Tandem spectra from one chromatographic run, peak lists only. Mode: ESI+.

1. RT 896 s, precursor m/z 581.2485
{"productMz": [581.248,283.112,295.112,253.101,241.101,225.106,297.128,463.220,447.189,226.077,213.106,299.143,255.116,240.093],
 "intensity": [100,48,31,30,25,21,14,14,9,5,5,5,4,4]}

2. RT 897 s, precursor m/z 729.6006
{"productMz": [184.076,729.601,86.098,125.002,60.083,71.075,104.109,98.986],
 "intensity": [100,54,37,24,8,4,3,3]}

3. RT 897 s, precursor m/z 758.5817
{"productMz": [184.076,758.581,86.098,125.002,60.083,71.075],
 "intensity": [100,77,40,25,9,4]}

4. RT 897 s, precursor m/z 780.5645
{"productMz": [780.563,184.076,86.098,146.984,125.002,81.072,60.083,67.056,95.088,71.075,57.072,71.087,109.103,98.986],
 "intensity": [100,62,36,25,15,6,5,5,5,4,4,3,3,2]}

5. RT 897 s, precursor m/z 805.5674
{"productMz": [805.566,86.098,184.076,146.984,125.002,71.075,57.072,67.056,91.056,95.088,81.072,87.102,622.495,105.072],
 "intensity": [100,36,31,31,8,8,6,6,5,4,4,4,4,3]}

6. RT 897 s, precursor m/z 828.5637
{"productMz": [828.562,86.098,146.984,184.076,91.056,57.072,71.075,79.056,95.088,67.056,71.087,81.072,125.002,105.072],
 "intensity": [100,31,26,13,6,6,6,5,4,4,4,4,4,3]}

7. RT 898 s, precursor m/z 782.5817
{"productMz": [184.076,782.581,86.098,125.002,60.083,71.075,98.986],
 "intensity": [100,66,42,26,9,5,3]}

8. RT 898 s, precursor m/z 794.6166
{"productMz": [184.076,794.616,86.098,125.002,60.083,71.075,104.109,98.986],
 "intensity": [100,62,41,25,9,4,3,3]}

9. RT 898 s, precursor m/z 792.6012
{"productMz": [184.076,792.601,86.098,125.002,60.083,71.075,98.986],
 "intensity": [100,61,42,25,10,5,3]}

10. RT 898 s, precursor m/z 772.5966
{"productMz": [184.076,772.596,86.098,125.002,60.083,71.075],
 "intensity": [100,55,37,23,8,3]}

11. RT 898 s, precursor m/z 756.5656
{"productMz": [184.076,756.565,86.098,125.002,60.083,71.075,98.986],
 "intensity": [100,65,44,28,10,5,4]}

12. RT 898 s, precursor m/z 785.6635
{"productMz": [184.076,86.098,125.002,185.080,60.083,87.102,71.075,98.986],
 "intensity": [100,39,28,13,9,5,4,3]}

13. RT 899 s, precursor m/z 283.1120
{"productMz": [283.112,241.101,226.077,213.105,255.117,240.093,212.097,198.081,229.101,227.121,225.069,211.090,197.073,210.096],
 "intensity": [100,88,23,16,15,13,10,9,9,8,6,5,4,3]}

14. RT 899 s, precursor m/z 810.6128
{"productMz": [184.076,810.612,86.098,125.002,60.083,71.075,98.986],
 "intensity": [100,57,37,23,8,4,3]}

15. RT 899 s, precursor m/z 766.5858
{"productMz": [184.076,766.585,86.098,125.002,60.083,71.075,98.986],
 "intensity": [100,63,41,26,9,4,4]}

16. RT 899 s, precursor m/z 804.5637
{"productMz": [804.564,86.098,146.984,184.076,125.002,81.072,57.072,71.075,95.088,91.056,67.056,621.495,71.087,105.072],
 "intensity": [100,30,26,25,7,5,5,5,4,4,4,3,3,3]}

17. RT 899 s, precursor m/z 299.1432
{"productMz": [299.144,225.106,271.148,211.126,239.122,212.134,240.129,197.110,257.132,284.120,254.121,224.098,226.113,211.090],
 "intensity": [100,11,10,7,7,6,4,3,3,3,2,2,2,1]}

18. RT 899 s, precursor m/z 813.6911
{"productMz": [184.076,86.098,125.002,185.080,60.083,87.102,186.081,71.075,98.986],
 "intensity": [100,42,25,15,9,7,6,4,4]}

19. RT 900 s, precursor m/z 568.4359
{"productMz": [568.434,119.088,105.072,145.103,284.115,133.103,157.103,131.088,107.088,476.371,283.112,93.072,241.100,159.119],
 "intensity": [100,17,15,12,10,10,10,10,9,9,8,8,7,6]}

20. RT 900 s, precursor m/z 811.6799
{"productMz": [184.076,86.098,125.002,185.080,60.083,87.102,71.075,98.986],
 "intensity": [100,37,25,12,9,4,4,4]}

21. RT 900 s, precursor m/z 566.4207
{"productMz": [566.420,119.088,159.083,105.072,145.103,283.112,133.104,131.088,157.104,143.088,107.088,93.072,197.136,474.356],
 "intensity": [100,13,13,11,11,11,10,8,8,7,7,6,6,6]}

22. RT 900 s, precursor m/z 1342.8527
{"productMz": [184.076,86.098,758.581,125.002,760.593,60.083,185.080,759.584,71.075,98.986],
 "intensity": [100,31,26,20,8,8,4,4,3,3]}

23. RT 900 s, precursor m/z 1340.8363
{"productMz": [184.076,758.581,86.098,125.002,760.594,60.083,759.584,1340.841,71.075,98.986],
 "intensity": [100,36,34,20,11,7,6,4,4,4]}

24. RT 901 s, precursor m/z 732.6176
{"productMz": [184.076,86.098,125.002,60.083],
 "intensity": [100,35,22,8]}

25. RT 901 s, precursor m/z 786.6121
{"productMz": [184.076,786.610,86.098,125.002,60.083,71.075,185.080],
 "intensity": [100,72,35,23,9,4,4]}

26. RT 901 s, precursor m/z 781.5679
{"productMz": [781.566,184.076,86.098,146.984,125.002,185.080,60.083,67.056,81.072,71.075,87.102,57.072,95.087,104.109],
 "intensity": [100,63,35,19,16,6,6,5,5,4,4,4,3,2]}

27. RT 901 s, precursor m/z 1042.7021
{"productMz": [184.076,758.581,86.098,125.002,60.083,71.075],
 "intensity": [100,69,35,20,8,3]}

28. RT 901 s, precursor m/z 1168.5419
{"productMz": [584.269,297.128,583.264,299.143,298.132,1168.538,286.135,870.396,227.122,271.149,300.147,269.133,184.076,237.106],
 "intensity": [100,64,61,45,23,22,13,13,8,7,7,6,6,6]}

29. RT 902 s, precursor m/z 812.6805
{"productMz": [184.076,86.098,125.002,185.080,60.083,87.102,71.075,186.080,98.986,104.109],
 "intensity": [100,43,29,13,9,5,5,4,4,3]}

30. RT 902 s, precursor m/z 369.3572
{"productMz": [369.357,147.119,81.072,95.087,109.103,161.135,135.119,93.072,105.072,67.056,83.087,69.072,119.088,107.088],
 "intensity": [100,25,25,23,20,19,15,11,11,10,10,9,9,9]}

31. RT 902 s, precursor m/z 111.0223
{"productMz": [88.006,97.011,111.022,87.006,100.014],
 "intensity": [100,90,21,18,6]}

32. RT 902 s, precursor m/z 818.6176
{"productMz": [184.076,818.617,86.098,125.002,60.083,71.075,104.109],
 "intensity": [100,51,39,24,8,5,3]}

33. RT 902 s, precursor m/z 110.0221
{"productMz": [87.006,110.022,96.011,78.001,67.073],
 "intensity": [100,17,12,9,6]}

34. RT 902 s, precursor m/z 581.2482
{"productMz": [581.248,283.112,295.112,241.101,253.101,225.106,297.127,463.220,226.077,213.105,447.185,255.116,240.093,283.081],
 "intensity": [100,70,37,29,28,26,12,12,8,6,6,5,5,4]}

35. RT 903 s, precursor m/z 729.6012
{"productMz": [184.076,86.098,125.002,60.083,71.075,104.109,98.986],
 "intensity": [100,37,25,8,4,3,3]}

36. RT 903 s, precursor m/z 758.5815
{"productMz": [184.076,758.580,86.098,125.002,60.083,71.075],
 "intensity": [100,52,35,23,7,3]}

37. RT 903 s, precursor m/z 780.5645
{"productMz": [780.563,184.076,86.098,146.984,125.002,67.056,81.072,60.082,71.075,95.087,57.072,71.087,69.072,98.986],
 "intensity": [100,64,39,26,18,6,5,5,5,5,4,3,2,2]}

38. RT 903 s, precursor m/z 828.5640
{"productMz": [828.563,146.984,86.098,184.076,67.056,71.075,91.056,57.072,95.087,125.002,71.087,81.072,79.056,645.494],
 "intensity": [100,27,27,15,6,6,5,5,4,4,4,4,4,4]}

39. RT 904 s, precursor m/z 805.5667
{"productMz": [805.566,86.098,184.076,146.984,125.002,71.075,57.072,91.056,81.072,95.087,87.102,67.056,71.087,79.056],
 "intensity": [100,34,30,29,10,6,5,4,4,3,3,3,3,3]}

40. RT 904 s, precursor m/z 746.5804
{"productMz": [184.076,746.584,86.098,125.002,60.083,71.075,98.986,185.080],
 "intensity": [100,45,37,23,8,4,3,3]}

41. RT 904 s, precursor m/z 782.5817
{"productMz": [184.076,782.581,86.098,125.002,60.083,71.075],
 "intensity": [100,76,38,24,9,4]}

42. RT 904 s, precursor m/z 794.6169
{"productMz": [184.076,794.616,86.098,125.002,60.083,71.075,98.986],
 "intensity": [100,63,40,25,9,5,4]}

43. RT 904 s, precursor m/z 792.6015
{"productMz": [184.076,792.600,86.098,125.002,60.083,71.075,104.109],
 "intensity": [100,59,38,25,8,5,3]}

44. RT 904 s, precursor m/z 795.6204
{"productMz": [184.076,795.620,86.098,125.002,185.080,60.083,87.102,71.075,98.986],
 "intensity": [100,68,40,26,13,9,5,4,4]}

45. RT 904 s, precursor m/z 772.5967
{"productMz": [184.076,772.596,86.098,125.002,60.082,71.075],
 "intensity": [100,57,36,21,8,4]}

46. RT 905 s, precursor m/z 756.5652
{"productMz": [184.076,756.564,86.098,125.002,60.082,71.075],
 "intensity": [100,60,36,21,8,4]}

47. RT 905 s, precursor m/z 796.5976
{"productMz": [184.076,86.098,125.002,60.083,71.075,185.080,98.986,104.109],
 "intensity": [100,43,27,10,5,4,4,3]}

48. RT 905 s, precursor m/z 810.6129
{"productMz": [184.076,810.612,86.098,125.002,60.083,71.075,98.986],
 "intensity": [100,71,39,24,8,4,3]}

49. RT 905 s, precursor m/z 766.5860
{"productMz": [184.076,766.585,86.098,125.002,60.083,71.075,98.986],
 "intensity": [100,63,42,26,9,4,4]}

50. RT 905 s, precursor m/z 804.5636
{"productMz": [804.564,86.098,146.984,184.076,125.002,71.075,57.072,91.056,81.072,95.088,67.056,621.494,71.087,313.279],
 "intensity": [100,30,27,22,7,6,6,5,5,5,4,4,4,3]}

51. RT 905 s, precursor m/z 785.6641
{"productMz": [184.076,86.098,125.002,185.080,60.083,87.102,71.075,98.986],
 "intensity": [100,39,27,12,9,5,4,3]}

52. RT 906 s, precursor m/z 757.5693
{"productMz": [184.076,86.098,125.002,757.572,60.082,185.080],
 "intensity": [100,34,23,22,7,6]}

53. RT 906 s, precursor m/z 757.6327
{"productMz": [184.076,86.098,125.002,60.083,185.080,71.075],
 "intensity": [100,35,25,7,5,3]}

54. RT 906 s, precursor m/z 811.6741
{"productMz": [184.076,86.098,125.002,185.080,60.083,87.102,71.075,98.986],
 "intensity": [100,38,26,11,10,4,4,3]}

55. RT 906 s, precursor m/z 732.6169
{"productMz": [184.076,86.098,125.002,60.083,71.075],
 "intensity": [100,40,27,9,4]}

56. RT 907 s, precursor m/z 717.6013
{"productMz": [184.076,717.601,86.098,125.002,60.083,71.075],
 "intensity": [100,51,40,23,7,3]}

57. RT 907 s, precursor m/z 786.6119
{"productMz": [184.076,786.610,86.098,125.002,60.083,185.080,71.075],
 "intensity": [100,63,34,21,8,4,3]}

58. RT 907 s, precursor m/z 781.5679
{"productMz": [781.566,184.076,86.098,146.984,125.002,185.080,60.082,81.072,71.075,67.056,95.088,57.072,87.102,98.986],
 "intensity": [100,68,39,21,18,6,6,5,5,5,4,4,3,3]}

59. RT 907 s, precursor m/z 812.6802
{"productMz": [184.076,86.098,125.002,185.080,60.083,87.102,186.081,71.075,98.986],
 "intensity": [100,43,28,13,9,5,4,4,4]}

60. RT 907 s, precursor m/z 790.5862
{"productMz": [184.076,790.583,86.098,125.002,60.083,71.075,185.080,98.986,146.984,186.080,57.071],
 "intensity": [100,79,43,24,8,7,5,4,3,3,3]}

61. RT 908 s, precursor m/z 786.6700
{"productMz": [184.076,86.098,125.002,60.083,185.080,71.075,98.986],
 "intensity": [100,38,23,8,4,3,3]}

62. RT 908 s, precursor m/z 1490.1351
{"productMz": [184.076,86.098,125.002,1490.145,60.083,71.075,98.986],
 "intensity": [100,43,27,21,9,7,6]}

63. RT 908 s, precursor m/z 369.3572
{"productMz": [369.357,147.119,81.072,95.088,109.103,161.135,135.119,105.072,69.072,119.088,67.056,83.087,133.103,93.072],
 "intensity": [100,20,17,16,13,13,12,8,8,7,7,7,7,6]}

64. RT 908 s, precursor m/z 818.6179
{"productMz": [184.076,818.618,86.098,125.002,60.083,71.075,98.986],
 "intensity": [100,58,42,26,9,5,3]}

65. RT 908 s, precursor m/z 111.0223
{"productMz": [88.006,97.012,111.022,96.955,87.006,106.017,100.013],
 "intensity": [100,66,20,12,10,10,8]}

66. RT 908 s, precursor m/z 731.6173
{"productMz": [184.076,731.619,86.098,125.002,60.083],
 "intensity": [100,47,33,22,8]}

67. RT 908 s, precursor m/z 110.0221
{"productMz": [87.006,110.022,96.011,78.001,72.939,99.015],
 "intensity": [100,19,12,10,3,3]}

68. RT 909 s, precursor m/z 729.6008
{"productMz": [184.076,729.602,86.098,125.002,60.082,71.075,104.109],
 "intensity": [100,61,35,26,8,4,3]}

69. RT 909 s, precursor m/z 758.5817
{"productMz": [184.076,758.580,86.098,125.002,60.083,71.075,98.986],
 "intensity": [100,65,47,30,10,5,4]}

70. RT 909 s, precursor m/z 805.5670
{"productMz": [805.566,86.098,146.984,184.076,125.002,71.075,67.056,57.071,81.072,91.056,95.087,87.102,105.072,93.072],
 "intensity": [100,29,26,25,8,6,4,4,3,3,3,3,3,3]}

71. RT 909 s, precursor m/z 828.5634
{"productMz": [828.563,146.984,86.098,184.076,91.056,71.075,645.494,57.072,81.072,67.056,79.056,95.088,71.087,125.002],
 "intensity": [100,27,26,13,7,6,5,5,5,5,4,4,4,3]}

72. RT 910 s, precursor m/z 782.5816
{"productMz": [184.076,782.580,86.098,125.002,60.083,71.075,98.986],
 "intensity": [100,54,41,27,9,4,4]}

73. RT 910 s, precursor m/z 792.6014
{"productMz": [184.076,792.600,86.098,125.002,60.083,71.075,98.986,104.109],
 "intensity": [100,62,39,23,8,4,3,3]}

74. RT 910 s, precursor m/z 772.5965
{"productMz": [184.076,772.596,86.098,125.002,60.083,71.075,98.986],
 "intensity": [100,57,40,25,9,4,3]}

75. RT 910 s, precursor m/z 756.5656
{"productMz": [184.076,756.565,86.098,125.002,60.083,71.075],
 "intensity": [100,71,40,24,9,3]}

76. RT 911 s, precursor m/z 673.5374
{"productMz": [184.076,673.538,86.098,125.002,60.083],
 "intensity": [100,62,33,20,10]}

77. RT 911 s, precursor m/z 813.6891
{"productMz": [184.076,86.098,125.002,185.080,60.083,186.081,87.102,71.075,98.986,104.109],
 "intensity": [100,39,25,15,9,7,6,4,4,3]}

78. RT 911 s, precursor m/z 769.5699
{"productMz": [184.076,86.098,125.002,185.080,60.083,87.102,98.986,71.075,104.109,758.581],
 "intensity": [100,42,26,13,8,5,4,4,3,3]}

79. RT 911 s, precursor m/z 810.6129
{"productMz": [184.076,810.612,86.098,125.002,60.083,71.075,98.986],
 "intensity": [100,61,35,23,9,4,3]}

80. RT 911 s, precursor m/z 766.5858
{"productMz": [184.076,766.585,86.098,125.002,60.083,71.075,98.986],
 "intensity": [100,72,38,25,9,4,3]}

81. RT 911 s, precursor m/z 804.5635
{"productMz": [804.563,86.098,146.984,184.076,125.002,57.072,91.056,67.056,71.075,81.072,95.088,621.495,71.087,93.072],
 "intensity": [100,30,28,18,7,6,6,5,5,5,5,4,4,3]}

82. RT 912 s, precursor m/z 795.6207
{"productMz": [184.076,795.620,86.098,125.002,185.080,60.083,87.102,71.075,98.986],
 "intensity": [100,60,42,27,12,9,5,5,4]}

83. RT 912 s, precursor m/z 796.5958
{"productMz": [184.076,86.098,125.002,60.083,71.075,185.080,98.986],
 "intensity": [100,43,27,10,5,4,3]}

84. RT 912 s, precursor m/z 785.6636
{"productMz": [184.076,86.098,125.002,185.080,60.083,87.102,71.075],
 "intensity": [100,37,25,13,8,4,4]}

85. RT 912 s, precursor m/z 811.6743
{"productMz": [184.076,86.098,125.002,185.080,60.083,87.102,71.075,98.986],
 "intensity": [100,42,28,11,10,5,5,4]}

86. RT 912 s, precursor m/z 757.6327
{"productMz": [184.076,86.098,125.002,60.083,185.080,71.075],
 "intensity": [100,37,25,8,5,3]}

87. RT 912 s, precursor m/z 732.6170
{"productMz": [184.076,86.098,125.002,60.083,185.080,71.075],
 "intensity": [100,34,21,8,3,3]}

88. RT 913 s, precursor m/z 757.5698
{"productMz": [184.076,86.098,757.572,125.002,60.083,185.080,71.075,98.986,104.109],
 "intensity": [100,41,28,27,9,7,4,4,3]}

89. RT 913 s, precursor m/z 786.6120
{"productMz": [184.076,786.610,86.098,125.002,60.083,185.080,71.075],
 "intensity": [100,63,35,22,8,4,3]}

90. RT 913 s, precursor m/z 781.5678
{"productMz": [781.566,184.076,86.098,146.984,125.002,71.075,95.088,185.080,67.056,81.072,60.083,57.072,87.102,71.087],
 "intensity": [100,58,38,28,16,6,6,6,6,6,6,4,4,3]}

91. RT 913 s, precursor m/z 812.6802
{"productMz": [184.076,86.098,125.002,185.080,60.083,87.102,71.075,186.081,98.986],
 "intensity": [100,40,27,12,9,5,4,4,4]}

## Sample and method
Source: Homo sapiens
Study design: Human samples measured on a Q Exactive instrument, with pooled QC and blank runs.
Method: Q Exactive
Project: data grenoble-08-06-2020-blabla
